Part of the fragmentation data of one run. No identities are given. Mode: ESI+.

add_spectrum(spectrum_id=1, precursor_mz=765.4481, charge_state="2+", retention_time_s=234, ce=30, peaks=[(151.0963,11),(155.0704,34),(157.0861,13),(175.0966,22),(177.1122,100),(181.0862,7),(195.1228,19),(199.0962,15),(221.1381,15),(239.1493,25),(243.1230,11),(283.1750,23),(287.1503,10),(327.2006,22),(331.1766,9),(371.2288,10),(415.2524,8),(459.2809,8)])

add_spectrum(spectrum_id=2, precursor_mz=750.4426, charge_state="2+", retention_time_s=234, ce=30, peaks=[(151.0972,10),(153.0551,13),(155.0704,42),(157.0861,10),(175.0967,16),(177.1122,100),(178.1164,6),(181.0863,10),(195.1224,18),(199.0970,19),(221.1383,10),(239.1490,17),(243.1228,14),(283.1753,10),(287.1502,10),(331.1758,8),(375.2025,7),(419.2260,9)])

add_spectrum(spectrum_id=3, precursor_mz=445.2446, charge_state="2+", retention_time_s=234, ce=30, peaks=[(127.0869,6),(133.0860,9),(136.0758,100),(137.0796,6),(155.0816,21),(183.1494,6),(217.1336,27),(229.1548,81),(230.1580,7),(235.1443,54),(245.1285,30),(263.1392,11),(286.1762,24),(337.2248,5),(371.2096,5),(383.2294,37),(384.2320,7),(399.2033,28)])

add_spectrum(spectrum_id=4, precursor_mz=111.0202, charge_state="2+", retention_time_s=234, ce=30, peaks=[(69.9937,4),(78.9990,41),(79.9967,4),(83.9970,5),(88.0043,70),(89.0020,9),(90.0081,3),(90.5070,81),(91.0090,5),(91.5047,9),(97.0096,7),(99.5123,100),(100.0141,7),(100.5100,13),(111.0203,51),(115.9642,12),(133.9747,12),(138.9801,10)])

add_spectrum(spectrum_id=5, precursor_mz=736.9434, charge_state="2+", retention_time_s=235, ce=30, peaks=[(151.0968,15),(155.0704,37),(157.0854,9),(175.0968,18),(177.1123,100),(181.0867,9),(195.1225,21),(199.0962,13),(221.1382,14),(226.9289,10),(239.1492,26),(243.1224,13),(244.1287,6),(283.1748,24),(287.1492,8),(327.2024,19),(331.1762,10),(371.2293,6)])

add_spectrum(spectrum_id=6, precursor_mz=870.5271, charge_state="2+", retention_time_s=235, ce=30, peaks=[(155.0703,16),(157.0859,9),(175.0967,20),(177.1121,100),(181.0862,6),(195.1232,8),(199.0965,8),(221.1385,15),(239.1487,13),(243.1235,8),(283.1756,16),(287.1492,7),(327.2012,15),(371.2264,12),(375.2024,6),(415.2544,8),(419.2286,6),(503.3079,7)])

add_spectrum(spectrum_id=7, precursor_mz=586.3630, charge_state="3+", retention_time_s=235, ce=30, peaks=[(155.0703,19),(157.0862,10),(175.0969,18),(177.1122,100),(178.1156,9),(181.0860,8),(195.1229,11),(199.0965,7),(221.1380,17),(226.9312,6),(239.1477,18),(283.1745,21),(327.2026,16),(371.2287,10),(415.2535,8),(459.2827,7),(503.3072,9),(547.3325,6)])

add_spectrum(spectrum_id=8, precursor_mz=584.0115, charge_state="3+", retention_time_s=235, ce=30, peaks=[(151.0968,7),(155.0702,26),(157.0867,11),(175.0973,16),(177.1122,100),(178.1158,6),(181.0869,8),(182.0848,6),(195.1235,17),(199.0966,11),(221.1377,11),(239.1490,18),(243.1242,8),(283.1759,10),(327.2007,9),(371.2289,6),(375.2041,7),(408.1995,6)])

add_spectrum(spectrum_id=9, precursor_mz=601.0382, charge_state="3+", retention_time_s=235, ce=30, peaks=[(151.0970,7),(155.0702,16),(155.0996,6),(157.0859,8),(175.0968,16),(177.1123,100),(178.1149,6),(195.1232,14),(199.0964,7),(221.1382,18),(239.1495,16),(265.1657,7),(283.1754,17),(327.1999,17),(371.2296,12),(415.2527,11),(459.2795,10),(503.3092,8)])

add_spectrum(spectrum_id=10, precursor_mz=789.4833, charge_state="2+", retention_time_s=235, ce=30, peaks=[(151.0970,9),(153.0549,8),(155.0701,23),(157.0860,10),(175.0965,19),(177.1122,100),(195.1228,16),(199.0965,16),(221.1388,14),(239.1486,24),(243.1220,17),(283.1756,24),(287.1487,11),(327.2020,19),(331.1757,9),(371.2277,10),(383.2277,11),(415.2555,10)])

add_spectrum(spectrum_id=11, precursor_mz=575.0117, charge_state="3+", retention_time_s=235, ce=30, peaks=[(151.0970,6),(155.0701,18),(157.0862,9),(175.0968,16),(177.1122,100),(178.1153,6),(195.1228,14),(199.0966,6),(215.1395,8),(221.1384,12),(226.9346,9),(239.1494,16),(283.1756,10),(287.1506,11),(327.2008,10),(371.2269,8),(415.2566,6),(459.2783,6)])

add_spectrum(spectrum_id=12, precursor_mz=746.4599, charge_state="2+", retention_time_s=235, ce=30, peaks=[(151.0970,13),(155.0702,30),(157.0862,12),(175.0967,23),(177.1123,100),(178.1160,13),(195.1231,22),(199.0963,13),(221.1386,15),(239.1489,25),(243.1224,13),(283.1757,23),(284.1781,9),(287.1489,13),(327.2031,21),(371.2275,14),(415.2510,10),(419.2305,6)])

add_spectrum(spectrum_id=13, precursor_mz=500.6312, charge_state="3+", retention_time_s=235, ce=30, peaks=[(151.0970,12),(153.0558,8),(155.0707,39),(155.0989,7),(157.0861,8),(175.0968,21),(177.1121,100),(178.1156,10),(181.0859,9),(195.1225,22),(199.0971,11),(221.1395,14),(226.9286,14),(239.1490,15),(283.1751,7),(287.1485,7),(327.2012,11),(371.2246,7)])

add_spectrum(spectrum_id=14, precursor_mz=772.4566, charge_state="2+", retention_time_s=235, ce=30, peaks=[(151.0968,14),(153.0550,11),(155.0700,31),(157.0868,11),(175.0964,22),(177.1122,100),(181.0868,8),(195.1229,13),(199.0956,17),(221.1384,8),(226.9202,7),(226.9476,8),(239.1494,12),(243.1234,7),(283.1764,12),(287.1496,12),(327.2006,10),(375.2028,7)])

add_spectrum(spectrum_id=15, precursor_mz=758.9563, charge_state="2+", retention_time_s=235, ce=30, peaks=[(151.0967,12),(155.0702,27),(157.0860,10),(175.0960,22),(177.1123,100),(195.1227,21),(199.0971,10),(217.1338,8),(221.1393,13),(227.1033,13),(239.1493,22),(243.1222,11),(283.1761,20),(287.1485,12),(327.2024,18),(331.1758,9),(344.1821,36),(371.2266,12)])

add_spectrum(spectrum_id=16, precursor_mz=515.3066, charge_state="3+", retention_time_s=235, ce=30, peaks=[(151.0960,24),(153.0546,10),(155.0703,31),(157.0860,14),(175.0972,14),(177.1122,100),(181.0867,7),(195.1232,25),(199.0970,19),(215.3554,6),(221.1383,10),(239.1492,13),(243.1226,6),(283.1751,12),(287.1523,9),(327.2016,10),(855.3632,6),(1439.4550,7)])

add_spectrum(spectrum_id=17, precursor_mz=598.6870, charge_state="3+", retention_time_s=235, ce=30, peaks=[(153.0557,5),(155.0705,22),(155.0987,6),(157.0869,9),(175.0964,20),(177.1122,100),(181.0871,5),(195.1222,10),(199.0973,8),(221.1386,12),(226.9400,13),(228.2209,5),(239.1503,12),(283.1759,6),(287.1502,5),(327.2008,6),(815.2064,4),(1238.9155,6)])

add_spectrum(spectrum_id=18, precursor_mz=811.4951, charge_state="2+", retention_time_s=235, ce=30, peaks=[(151.0967,9),(155.0704,25),(157.0860,11),(175.0966,25),(177.1122,100),(195.1233,17),(199.0968,11),(221.1383,15),(239.1486,18),(243.1234,10),(283.1761,20),(287.1486,11),(327.2022,17),(371.2269,12),(375.2031,7),(415.2533,8),(419.2271,8),(459.2793,7)])

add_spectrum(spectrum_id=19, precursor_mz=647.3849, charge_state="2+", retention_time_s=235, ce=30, peaks=[(137.0599,38),(139.0755,11),(151.0969,14),(155.0702,47),(157.0856,11),(175.0971,27),(177.1124,100),(195.1230,17),(199.0964,23),(226.9288,15),(239.1495,18),(243.1229,18),(283.1761,12),(287.1488,12),(481.2615,11),(525.2900,15),(569.3145,17),(613.3411,12)])

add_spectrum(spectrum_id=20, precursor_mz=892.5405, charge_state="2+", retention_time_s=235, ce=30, peaks=[(155.0698,15),(157.0863,9),(175.0966,22),(177.1122,100),(195.1227,8),(199.0971,7),(221.1382,18),(229.1549,17),(230.1579,9),(239.1493,13),(243.1226,8),(283.1754,15),(327.2022,12),(371.2281,13),(383.2294,20),(384.2321,24),(385.2346,20),(415.2545,10)])

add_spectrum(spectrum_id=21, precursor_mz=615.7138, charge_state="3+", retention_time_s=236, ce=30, peaks=[(155.0707,13),(155.0984,6),(157.0859,9),(175.0966,20),(177.1123,100),(178.1159,9),(195.1227,9),(221.1380,16),(226.9429,7),(239.1484,18),(283.1766,16),(327.2031,14),(371.2288,14),(415.2553,11),(419.2304,6),(459.2787,6),(503.3033,8),(547.3290,7)])

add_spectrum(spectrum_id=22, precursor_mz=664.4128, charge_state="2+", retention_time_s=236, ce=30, peaks=[(147.1022,10),(151.0970,16),(153.0551,9),(155.0697,30),(157.0859,12),(175.0970,25),(177.1122,100),(178.1160,9),(195.1226,30),(199.0962,17),(221.1385,16),(239.1490,30),(243.1225,20),(283.1747,24),(287.1490,14),(327.2012,18),(331.1750,10),(371.2277,9)])

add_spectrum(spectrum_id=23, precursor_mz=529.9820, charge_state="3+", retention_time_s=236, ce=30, peaks=[(151.0972,4),(155.0699,11),(155.0838,20),(157.0865,4),(175.0968,7),(177.1124,30),(195.1236,9),(199.0969,4),(217.1332,4),(221.1385,5),(229.1548,100),(239.1490,5),(243.1225,3),(283.1759,4),(284.1406,3),(302.1513,7),(327.2034,3),(371.2220,3)])

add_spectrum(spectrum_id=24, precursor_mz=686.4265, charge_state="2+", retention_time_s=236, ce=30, peaks=[(147.1026,9),(151.0972,15),(155.0703,37),(157.0858,12),(175.0967,22),(177.1121,100),(181.0865,9),(195.1232,23),(199.0957,22),(221.1383,14),(226.9378,8),(239.1506,23),(243.1234,14),(283.1761,22),(287.1494,11),(327.2017,13),(331.1763,12),(371.2277,11)])

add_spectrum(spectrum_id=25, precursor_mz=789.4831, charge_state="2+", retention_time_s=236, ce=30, peaks=[(151.0967,8),(155.0703,27),(157.0863,13),(175.0966,26),(177.1123,100),(178.1158,15),(181.0860,8),(195.1226,15),(199.0965,12),(221.1386,13),(226.9327,10),(239.1502,17),(243.1236,9),(283.1757,18),(287.1491,8),(327.2023,12),(371.2279,8),(383.2285,12)])

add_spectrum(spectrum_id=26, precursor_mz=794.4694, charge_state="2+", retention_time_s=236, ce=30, peaks=[(151.0968,8),(153.0551,9),(155.0701,46),(157.0861,11),(173.0812,11),(175.0968,20),(177.1120,100),(181.0860,12),(195.1225,18),(199.0961,13),(221.1396,8),(226.9355,11),(239.1490,14),(243.1223,12),(283.1754,13),(287.1494,10),(331.1759,7),(419.2285,8)])

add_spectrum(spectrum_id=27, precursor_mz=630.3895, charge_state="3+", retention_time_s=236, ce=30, peaks=[(155.0704,14),(157.0863,7),(175.0969,17),(177.1122,100),(178.1165,8),(195.1227,10),(199.0975,11),(221.1383,17),(229.1548,7),(239.1493,18),(283.1756,16),(327.2003,18),(331.1738,7),(349.1836,7),(371.2279,13),(415.2544,11),(459.2808,7),(547.3345,7)])

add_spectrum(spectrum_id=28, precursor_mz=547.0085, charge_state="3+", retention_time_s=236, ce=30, peaks=[(151.0967,13),(155.0700,18),(157.0862,9),(175.0970,15),(177.1122,100),(195.1226,18),(199.0959,11),(221.1374,15),(226.9356,8),(229.1541,14),(239.1491,18),(243.1210,8),(283.1750,15),(287.1486,10),(327.2008,12),(371.2271,9),(459.2779,8),(503.3067,10)])

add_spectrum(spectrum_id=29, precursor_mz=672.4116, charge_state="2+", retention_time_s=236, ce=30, peaks=[(155.0702,4),(177.1124,13),(199.1445,3),(217.1326,3),(239.1489,3),(245.1289,7),(246.1325,3),(279.1707,4),(283.1760,4),(342.1803,3),(343.1839,3),(360.1919,4),(361.1956,5),(376.2230,13),(377.2263,11),(473.2761,51),(474.2792,100),(475.2825,3)])

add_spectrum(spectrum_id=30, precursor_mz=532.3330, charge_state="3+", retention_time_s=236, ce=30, peaks=[(151.0968,12),(155.0703,16),(155.0986,9),(157.0865,8),(175.0965,17),(177.1123,100),(178.1157,9),(195.1234,20),(221.1384,15),(229.1551,10),(239.1492,15),(243.1232,8),(283.1758,17),(287.1480,7),(327.2028,9),(371.2283,10),(415.2535,10),(459.2818,8)])

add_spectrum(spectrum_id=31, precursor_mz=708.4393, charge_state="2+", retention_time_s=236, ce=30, peaks=[(151.0967,14),(153.0547,9),(155.0702,36),(157.0863,12),(175.0967,24),(177.1122,100),(195.1224,28),(199.0968,17),(221.1384,14),(229.1548,86),(239.1488,21),(243.1235,12),(283.1755,17),(287.1490,13),(327.2031,15),(331.1753,10),(371.2287,9),(459.2811,8)])

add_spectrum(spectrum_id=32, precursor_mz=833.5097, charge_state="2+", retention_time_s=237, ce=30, peaks=[(153.0549,7),(155.0703,23),(157.0864,7),(175.0968,21),(177.1122,100),(195.1222,13),(199.0959,10),(221.1386,16),(239.1492,19),(243.1227,9),(283.1758,21),(287.1473,9),(327.2021,16),(331.1772,8),(371.2263,11),(375.2023,7),(415.2560,9),(473.2791,9)])

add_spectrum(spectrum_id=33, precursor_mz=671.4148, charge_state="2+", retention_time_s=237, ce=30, peaks=[(195.1122,3),(199.1440,3),(217.1337,2),(245.1286,6),(279.1703,4),(342.1813,4),(360.1920,7),(376.2231,15),(473.2756,100),(474.2787,5)])

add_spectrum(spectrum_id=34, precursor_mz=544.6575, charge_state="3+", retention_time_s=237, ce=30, peaks=[(151.0969,10),(153.0546,12),(155.0694,38),(155.0990,7),(157.0857,10),(175.0969,18),(177.1123,100),(195.1221,19),(199.0966,17),(221.1380,12),(226.9323,9),(229.1548,21),(239.1481,15),(243.1227,12),(283.1752,14),(287.1495,10),(371.2315,8),(375.2007,12)])

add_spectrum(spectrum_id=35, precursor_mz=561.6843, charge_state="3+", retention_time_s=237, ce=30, peaks=[(151.0963,17),(155.0704,20),(157.0865,9),(175.0966,19),(177.1122,100),(178.1157,7),(195.1223,20),(199.0964,16),(201.1120,7),(221.1391,19),(239.1482,27),(243.1221,9),(265.1644,8),(283.1752,17),(287.1493,10),(327.2011,13),(371.2271,11),(459.2765,7)])

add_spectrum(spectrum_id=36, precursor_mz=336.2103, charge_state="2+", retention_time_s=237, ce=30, peaks=[(72.0808,32),(86.0965,81),(120.0808,100),(126.0548,8),(132.1019,42),(134.6046,6),(171.1492,22),(183.1312,10),(195.1127,18),(199.1443,13),(217.1333,9),(245.1288,8),(294.1812,8),(296.1966,10),(314.1871,7),(342.1816,28),(393.2508,8),(473.2758,8)])

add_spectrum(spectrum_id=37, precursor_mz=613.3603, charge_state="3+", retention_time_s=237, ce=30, peaks=[(151.0966,11),(155.0705,24),(171.1498,26),(175.0968,19),(177.1121,100),(195.1232,18),(199.1442,40),(221.1386,14),(227.1031,21),(239.1496,11),(283.1751,13),(342.1831,10),(344.1813,24),(455.2684,10),(456.2701,10),(583.3302,26),(584.3262,19),(927.5001,13)])

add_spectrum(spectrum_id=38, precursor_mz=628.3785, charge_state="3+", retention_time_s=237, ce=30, peaks=[(151.0967,8),(155.0702,25),(157.0860,9),(175.0969,20),(177.1122,100),(178.1159,9),(195.1228,20),(199.0961,11),(221.1388,14),(229.1548,8),(239.1490,20),(243.1228,14),(283.1755,19),(287.1476,8),(327.2023,12),(331.1749,9),(371.2269,13),(384.2313,8)])

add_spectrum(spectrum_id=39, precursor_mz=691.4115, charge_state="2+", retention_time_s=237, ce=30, peaks=[(147.1019,8),(151.0972,17),(153.0556,10),(155.0707,52),(157.0861,10),(173.0813,10),(175.0967,25),(177.1124,100),(178.1148,11),(181.0866,10),(195.1225,16),(199.0966,21),(221.1389,11),(239.1492,18),(243.1236,12),(283.1765,11),(287.1493,14),(569.3124,9)])

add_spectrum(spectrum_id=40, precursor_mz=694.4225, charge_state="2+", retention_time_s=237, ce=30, peaks=[(151.0970,9),(155.0706,24),(157.0864,10),(175.0966,20),(177.1121,100),(195.1228,19),(199.0965,18),(221.1388,19),(226.9413,8),(239.1490,30),(243.1223,13),(283.1754,28),(287.1480,13),(327.2019,19),(331.1744,8),(371.2289,11),(375.2014,11),(459.2805,9)])

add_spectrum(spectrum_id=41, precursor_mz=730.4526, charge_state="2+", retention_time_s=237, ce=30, peaks=[(151.0968,11),(153.0552,9),(155.0703,31),(157.0866,7),(175.0962,21),(177.1123,100),(178.1170,7),(195.1224,27),(199.0964,12),(221.1390,17),(239.1495,26),(243.1228,12),(283.1752,20),(287.1492,11),(327.2001,15),(331.1754,8),(371.2269,9),(415.2527,8)])

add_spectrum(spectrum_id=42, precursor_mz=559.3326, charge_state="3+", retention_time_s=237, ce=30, peaks=[(151.0965,11),(155.0706,33),(157.0858,10),(175.0967,13),(177.1122,100),(195.1228,18),(199.0966,13),(221.1399,9),(239.1495,16),(243.1236,7),(263.1399,10),(264.1406,7),(283.1750,14),(327.2010,7),(360.1927,12),(361.1969,17),(371.2313,8),(525.2881,7)])

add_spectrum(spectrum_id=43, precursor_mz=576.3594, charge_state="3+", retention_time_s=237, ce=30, peaks=[(151.0968,11),(155.0703,19),(157.0858,11),(175.0966,21),(177.1123,100),(178.1161,6),(195.1227,18),(199.0972,6),(221.1391,17),(239.1492,22),(243.1229,10),(283.1752,18),(287.1493,7),(327.2030,17),(371.2294,9),(415.2541,11),(459.2822,9),(503.3053,6)])

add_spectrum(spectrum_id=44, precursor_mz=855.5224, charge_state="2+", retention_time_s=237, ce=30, peaks=[(151.0967,6),(153.0545,6),(155.0700,20),(157.0865,7),(175.0963,20),(177.1122,100),(181.0862,5),(195.1221,11),(199.0967,8),(221.1389,17),(239.1505,16),(243.1240,5),(283.1754,16),(287.1499,5),(327.2020,13),(331.1738,5),(371.2275,9),(415.2561,6)])

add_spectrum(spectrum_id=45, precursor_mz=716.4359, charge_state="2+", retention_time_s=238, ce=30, peaks=[(151.0969,8),(155.0701,26),(157.0866,9),(175.0966,20),(177.1123,100),(195.1232,19),(199.0965,12),(221.1395,14),(226.9354,8),(239.1492,26),(243.1237,13),(283.1754,26),(287.1501,14),(327.2016,20),(331.1768,12),(371.2288,11),(375.1998,8),(415.2541,9)])

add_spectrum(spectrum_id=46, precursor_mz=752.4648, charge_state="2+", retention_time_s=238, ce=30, peaks=[(151.0968,11),(153.0558,8),(155.0703,27),(157.0863,15),(173.0805,7),(175.0963,18),(177.1123,100),(195.1232,21),(199.0962,16),(219.1231,10),(221.1389,16),(239.1496,25),(243.1231,15),(265.1638,8),(283.1771,20),(287.1491,13),(327.2039,15),(371.2280,10)])

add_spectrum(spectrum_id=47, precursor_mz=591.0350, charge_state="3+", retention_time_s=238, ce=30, peaks=[(151.0970,14),(155.0706,27),(155.0990,7),(157.0859,10),(175.0965,15),(177.1124,100),(178.1155,7),(195.1228,26),(199.0964,11),(221.1384,18),(239.1495,21),(243.1227,9),(283.1756,23),(287.1498,8),(327.2025,13),(371.2284,10),(415.2539,9),(459.2805,9)])

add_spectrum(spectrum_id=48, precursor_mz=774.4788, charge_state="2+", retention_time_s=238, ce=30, peaks=[(151.0968,8),(155.0701,32),(175.0970,22),(177.1125,100),(181.0863,8),(195.1222,19),(199.0968,15),(219.1231,7),(221.1386,13),(239.1487,21),(243.1224,12),(283.1763,21),(287.1484,10),(327.2015,20),(331.1761,11),(371.2285,10),(375.2019,9),(415.2528,7)])

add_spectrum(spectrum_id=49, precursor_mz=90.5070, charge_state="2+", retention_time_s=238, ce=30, peaks=[(44.0495,100),(72.0809,4)])

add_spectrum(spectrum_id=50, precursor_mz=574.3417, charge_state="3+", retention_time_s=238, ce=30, peaks=[(151.0964,8),(153.0551,14),(155.0703,40),(157.0853,17),(175.0969,21),(177.1120,100),(181.0863,10),(195.1228,17),(199.0966,23),(215.1391,51),(221.1395,11),(226.9416,18),(229.1548,15),(239.1488,22),(243.1237,15),(247.1442,12),(263.1383,10),(371.2275,10)])

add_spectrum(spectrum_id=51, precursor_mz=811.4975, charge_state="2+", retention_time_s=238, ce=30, peaks=[(151.0970,8),(153.0547,9),(155.0709,17),(157.0866,13),(175.0968,18),(177.1122,100),(178.1164,7),(195.1231,11),(221.1385,17),(239.1491,16),(263.1388,31),(283.1756,13),(327.2016,17),(331.1746,9),(360.1927,45),(361.1953,22),(371.2268,8),(552.5336,15)])

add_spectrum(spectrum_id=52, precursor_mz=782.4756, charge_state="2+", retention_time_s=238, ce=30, peaks=[(151.0966,7),(155.0702,24),(157.0863,7),(175.0966,26),(177.1122,100),(178.1154,6),(195.1229,15),(199.0964,11),(219.1237,7),(221.1386,16),(239.1491,22),(243.1228,10),(283.1751,23),(287.1489,8),(327.2021,18),(331.1753,11),(371.2268,16),(415.2514,9)])

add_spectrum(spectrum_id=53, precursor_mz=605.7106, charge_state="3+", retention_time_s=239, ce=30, peaks=[(151.0972,12),(155.0711,17),(155.0988,7),(157.0862,10),(175.0968,17),(177.1123,100),(195.1232,21),(199.0972,8),(221.1386,15),(239.1491,24),(243.1232,8),(265.1654,8),(283.1753,19),(287.1479,8),(327.2014,17),(371.2279,12),(415.2544,11),(459.2827,9)])

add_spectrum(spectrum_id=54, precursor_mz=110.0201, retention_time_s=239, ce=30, peaks=[(42.0338,18),(68.9934,9),(69.9938,2),(77.9988,100),(78.9989,20),(82.9966,4),(87.0040,84),(88.0042,43),(89.0083,8),(90.0084,8),(97.0094,4),(98.0139,7),(99.0136,4),(110.0200,39)])

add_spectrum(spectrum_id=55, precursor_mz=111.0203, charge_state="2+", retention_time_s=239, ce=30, peaks=[(69.9937,6),(78.9990,49),(79.9967,5),(83.9969,5),(88.0043,66),(88.5064,4),(89.0019,7),(90.5070,90),(91.0090,5),(91.5046,8),(97.0096,5),(99.5123,100),(100.0139,5),(100.5100,8),(111.0203,50),(115.9642,15),(133.9747,13),(138.9801,10)])

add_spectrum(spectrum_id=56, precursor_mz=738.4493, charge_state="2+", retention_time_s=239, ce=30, peaks=[(151.0970,8),(155.0702,20),(157.0861,8),(175.0966,17),(177.1122,100),(195.1228,14),(199.0969,13),(221.1392,13),(226.9318,8),(239.1482,24),(243.1228,11),(283.1757,26),(287.1492,11),(327.2009,15),(371.2280,13),(375.2024,9),(415.2530,10),(419.2269,8)])

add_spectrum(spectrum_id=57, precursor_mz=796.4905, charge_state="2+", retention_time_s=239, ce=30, peaks=[(151.0968,8),(153.0551,6),(155.0700,28),(157.0862,9),(175.0962,20),(177.1121,100),(195.1232,20),(199.0964,13),(215.1385,7),(221.1383,11),(239.1499,21),(243.1222,8),(283.1774,16),(287.1493,11),(327.2016,12),(331.1723,7),(371.2270,10),(375.2036,8)])

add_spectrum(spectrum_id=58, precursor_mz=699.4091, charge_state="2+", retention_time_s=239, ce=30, peaks=[(151.0970,10),(155.0703,36),(157.0854,9),(175.0967,25),(177.1121,100),(178.1158,13),(181.0857,12),(195.1225,18),(199.0962,20),(221.1388,14),(225.1114,10),(239.1496,24),(243.1242,12),(283.1772,12),(287.1483,12),(327.2059,8),(331.1759,11),(679.6401,7)])

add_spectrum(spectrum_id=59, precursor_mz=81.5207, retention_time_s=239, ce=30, peaks=[(40.0181,19),(54.0339,100),(70.0125,29)])

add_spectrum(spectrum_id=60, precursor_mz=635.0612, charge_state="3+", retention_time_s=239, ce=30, peaks=[(151.0972,12),(155.0702,26),(157.0860,11),(175.0970,25),(177.1123,100),(195.1221,20),(199.0968,17),(221.1382,17),(229.1552,14),(239.1491,25),(243.1230,11),(261.1245,13),(283.1749,20),(287.1489,14),(327.2018,15),(371.2268,9),(375.2022,9),(415.2523,11)])

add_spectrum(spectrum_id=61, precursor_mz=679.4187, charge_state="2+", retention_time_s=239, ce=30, peaks=[(151.0966,12),(153.0546,6),(155.0702,29),(157.0862,11),(175.0967,21),(177.1123,100),(178.1156,7),(181.0862,7),(195.1227,20),(199.0968,18),(221.1387,14),(239.1487,24),(243.1219,13),(283.1757,25),(287.1495,13),(327.2021,16),(331.1747,8),(371.2271,11)])

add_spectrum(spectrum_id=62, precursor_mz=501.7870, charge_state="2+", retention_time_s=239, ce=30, peaks=[(111.0445,9),(120.0808,9),(127.0870,8),(131.0705,8),(133.0860,88),(136.0758,33),(155.0829,22),(177.1122,19),(185.1650,50),(213.1601,30),(217.1338,24),(229.1548,100),(245.1283,27),(261.1236,12),(286.1760,24),(383.2281,40),(399.2029,12),(562.2671,14)])

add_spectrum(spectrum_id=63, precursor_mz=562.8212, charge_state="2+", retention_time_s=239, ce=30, peaks=[(118.0861,24),(120.0809,17),(133.0860,91),(171.1493,45),(177.1123,23),(199.1083,37),(199.1437,17),(227.1027,53),(229.1189,16),(292.1664,15),(342.1809,29),(344.1819,48),(455.2650,39),(472.2941,30),(555.3327,15),(583.3242,100),(584.3271,26),(809.4180,17)])

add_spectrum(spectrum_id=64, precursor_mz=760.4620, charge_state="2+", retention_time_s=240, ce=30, peaks=[(153.0548,7),(155.0702,18),(157.0860,11),(175.0965,18),(177.1122,100),(195.1231,15),(199.0965,11),(221.1390,17),(239.1490,20),(243.1226,10),(283.1758,29),(287.1487,12),(327.2010,18),(331.1758,10),(371.2262,13),(375.2023,8),(415.2529,7),(419.2266,7)])

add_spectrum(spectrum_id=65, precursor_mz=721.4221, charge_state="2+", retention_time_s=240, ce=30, peaks=[(155.0698,34),(157.0863,13),(175.0972,20),(177.1122,100),(181.0864,11),(195.1234,14),(199.0962,19),(226.9238,12),(226.9486,10),(239.1481,17),(243.1228,14),(263.1397,16),(283.1763,15),(287.1489,9),(360.1919,23),(361.1940,25),(375.1989,8),(1173.0580,9)])

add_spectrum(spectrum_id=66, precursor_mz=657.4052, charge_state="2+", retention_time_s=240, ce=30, peaks=[(137.0603,15),(151.0976,13),(153.0554,8),(155.0699,26),(157.0865,12),(175.0967,15),(177.1120,100),(195.1227,19),(199.0975,10),(221.1378,9),(239.1496,22),(243.1236,17),(283.1759,25),(287.1486,11),(327.2017,14),(331.1740,9),(360.1903,7),(371.2300,10)])

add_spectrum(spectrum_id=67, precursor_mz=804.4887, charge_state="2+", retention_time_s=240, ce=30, peaks=[(151.0963,6),(155.0704,25),(157.0863,8),(175.0965,19),(177.1123,100),(178.1153,7),(195.1226,12),(199.0967,10),(221.1383,13),(239.1490,18),(243.1227,6),(283.1748,18),(287.1481,9),(327.2017,18),(331.1752,10),(371.2276,13),(415.2571,14),(463.2554,8)])

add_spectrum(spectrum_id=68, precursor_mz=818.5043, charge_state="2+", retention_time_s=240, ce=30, peaks=[(151.0969,12),(155.0698,29),(157.0860,9),(175.0970,23),(177.1119,100),(195.1230,17),(199.0971,12),(221.1391,11),(230.1155,7),(239.1501,15),(243.1227,9),(283.1754,18),(287.1501,8),(327.2013,17),(331.1752,8),(371.2315,14),(415.2509,7),(419.2281,12)])

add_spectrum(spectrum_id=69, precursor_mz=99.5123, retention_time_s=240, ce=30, peaks=[(58.0290,97),(69.0334,100),(72.0444,43),(83.0119,33)])

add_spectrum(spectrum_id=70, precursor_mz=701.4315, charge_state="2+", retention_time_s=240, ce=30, peaks=[(151.0966,15),(155.0699,32),(157.0866,8),(175.0968,16),(177.1124,100),(178.1164,8),(195.1222,18),(199.0974,11),(221.1378,11),(239.1493,27),(243.1232,20),(283.1751,20),(287.1483,9),(327.2020,15),(331.1738,9),(371.2270,12),(415.2575,7),(419.2274,7)])

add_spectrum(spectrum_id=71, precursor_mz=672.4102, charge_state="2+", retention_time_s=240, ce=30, peaks=[(155.0706,9),(175.0969,7),(177.1121,37),(195.1235,8),(199.0969,6),(221.1371,7),(239.1496,11),(245.1302,6),(279.1713,6),(283.1755,8),(327.2023,6),(360.1926,5),(361.1958,6),(371.2265,5),(376.2232,12),(377.2283,11),(473.2761,55),(474.2791,100)])

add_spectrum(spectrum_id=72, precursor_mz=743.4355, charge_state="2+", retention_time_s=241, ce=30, peaks=[(153.0537,14),(155.0709,27),(175.0974,26),(177.1124,100),(181.0866,18),(195.1222,15),(199.0964,16),(226.9198,24),(226.9472,23),(239.1495,18),(283.1734,19),(287.1484,19),(331.1832,14),(367.2031,12),(754.1400,12)])

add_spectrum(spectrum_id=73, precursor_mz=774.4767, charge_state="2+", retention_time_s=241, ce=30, peaks=[(155.0706,26),(157.0865,14),(168.1511,8),(175.0970,21),(175.8352,8),(177.1123,100),(181.0857,10),(184.0013,8),(195.1231,15),(221.1385,22),(239.1495,17),(278.0508,8),(283.1752,14),(287.1479,10),(327.1996,11),(371.2283,12)])

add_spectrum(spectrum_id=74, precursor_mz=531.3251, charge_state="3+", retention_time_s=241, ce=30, peaks=[(151.0964,18),(155.0703,37),(155.0837,12),(175.0968,21),(177.1124,100),(195.1226,34),(199.0974,21),(221.1387,14),(229.1545,55),(230.1585,35),(239.1484,34),(243.1234,24),(261.1320,12),(283.1745,14),(371.2284,13),(459.2769,12),(721.3878,13),(1013.8257,14)])

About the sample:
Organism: Lacticaseibacillus casei
MS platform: Thermo Orbitrap Exploris 120
Dose: 1.5 mM
Medium: MRS
Method: positive ion mode, reversed phase
Genotype: wild type
Material: bacterial cells
Time: 2 hours
Treatment: hydrogen peroxide oxidative stress
Dataset: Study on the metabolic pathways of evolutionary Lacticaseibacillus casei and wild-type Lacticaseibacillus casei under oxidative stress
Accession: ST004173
